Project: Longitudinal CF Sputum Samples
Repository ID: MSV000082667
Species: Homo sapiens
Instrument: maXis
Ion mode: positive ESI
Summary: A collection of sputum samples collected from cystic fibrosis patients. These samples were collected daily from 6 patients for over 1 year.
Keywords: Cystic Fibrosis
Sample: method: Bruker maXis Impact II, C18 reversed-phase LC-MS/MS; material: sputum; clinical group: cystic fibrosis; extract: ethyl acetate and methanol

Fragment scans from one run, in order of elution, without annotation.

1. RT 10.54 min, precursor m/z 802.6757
184.075 (999), 623.497 (302), 146.982 (189), 747.488 (112), 661.614 (102), 647.501 (99), 185.087 (95), 601.524 (93), 747.442 (91), 621.501 (91), 186.076 (89), 196.010 (88), 301.177 (83), 459.287 (76)

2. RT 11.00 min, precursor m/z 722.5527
184.073 (999), 722.554 (763), 720.589 (137), 185.076 (76), 279.266 (39), 361.269 (26), 583.507 (22), 91.058 (20), 121.109 (20), 337.280 (19), 482.345 (18), 240.246 (17), 293.162 (17), 579.519 (17)

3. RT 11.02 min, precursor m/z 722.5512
184.074 (999), 722.553 (572), 185.078 (105), 720.587 (47), 362.273 (20), 361.266 (19), 246.145 (17), 284.296 (16), 335.262 (15), 462.296 (14), 164.005 (14), 339.285 (14), 163.019 (13), 269.224 (13)

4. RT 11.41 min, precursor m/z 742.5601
184.071 (999), 683.480 (107), 684.486 (95), 146.982 (87), 603.525 (84), 605.546 (77), 308.148 (75), 538.518 (73), 537.527 (50), 184.140 (49), 604.525 (41), 601.516 (35), 740.458 (35), 539.518 (35)

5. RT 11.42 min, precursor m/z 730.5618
184.073 (999), 339.286 (280), 337.267 (123), 184.105 (56), 340.289 (54), 341.306 (52), 124.997 (52), 308.291 (47), 587.532 (45), 727.439 (44), 146.981 (44), 267.272 (42), 97.064 (42), 294.330 (42)

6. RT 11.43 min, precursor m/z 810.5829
184.071 (999), 146.983 (189), 810.584 (181), 808.570 (169), 207.996 (108), 749.495 (101), 185.073 (99), 626.503 (88), 750.494 (82), 625.500 (75), 751.503 (72), 747.462 (71), 624.492 (59), 627.515 (56)

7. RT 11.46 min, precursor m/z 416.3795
416.376 (999), 150.089 (210), 160.047 (84), 143.083 (81), 151.119 (79), 282.132 (71), 120.105 (64), 371.243 (64), 249.145 (63), 218.105 (60), 118.084 (51)

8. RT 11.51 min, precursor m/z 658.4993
658.498 (999), 546.377 (361), 547.373 (79), 181.098 (78), 599.489 (73), 241.099 (71), 397.236 (67), 655.503 (66), 656.469 (60), 163.079 (59), 268.124 (56), 193.142 (55), 339.172 (52), 655.572 (46)

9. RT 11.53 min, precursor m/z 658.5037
658.506 (999), 546.384 (115), 207.095 (87), 195.134 (61), 547.379 (58), 227.087 (57), 230.087 (46), 541.300 (46), 223.109 (45), 221.150 (45), 550.321 (41), 385.188 (40), 495.370 (40)

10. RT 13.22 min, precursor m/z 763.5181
184.075 (999), 101.074 (299), 705.483 (110), 706.486 (67), 185.077 (56), 761.587 (53), 577.524 (45), 760.584 (42), 146.983 (37), 560.513 (34), 559.514 (33), 581.494 (29), 709.522 (28), 625.524 (26)

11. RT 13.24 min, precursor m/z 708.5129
184.075 (999), 607.395 (793), 551.328 (751), 663.453 (630), 495.264 (495), 608.387 (422), 664.462 (335), 496.270 (152), 552.329 (143), 553.336 (126), 665.459 (121), 497.266 (68), 185.078 (63), 439.196 (60)

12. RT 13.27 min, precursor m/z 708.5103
184.074 (999), 551.331 (191), 185.072 (157), 607.394 (124), 552.338 (119), 664.459 (77), 608.403 (70), 495.265 (64), 705.583 (64), 663.451 (61), 706.529 (55), 395.194 (52), 186.085 (42), 553.334 (40)

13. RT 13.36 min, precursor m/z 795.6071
184.074 (999), 185.077 (186), 606.551 (153), 607.558 (108), 605.550 (56), 653.551 (31), 795.601 (29), 339.288 (24), 265.250 (23), 740.801 (23), 186.074 (22), 86.101 (22), 184.126 (21), 656.811 (21)

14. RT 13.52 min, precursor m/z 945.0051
702.412 (999), 919.434 (905), 943.486 (825), 156.082 (818), 786.111 (767), 694.059 (702), 288.952 (680), 701.562 (680), 941.491 (673), 657.214 (659), 818.093 (637), 903.779 (637), 696.953 (608), 917.990 (586)

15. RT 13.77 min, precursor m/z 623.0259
623.034 (999), 540.002 (428), 475.986 (299), 558.020 (218), 455.990 (194), 289.947 (183), 396.938 (168), 477.989 (156), 502.061 (142), 210.963 (135), 221.880 (135), 304.944 (131), 225.086 (127), 602.782 (125)
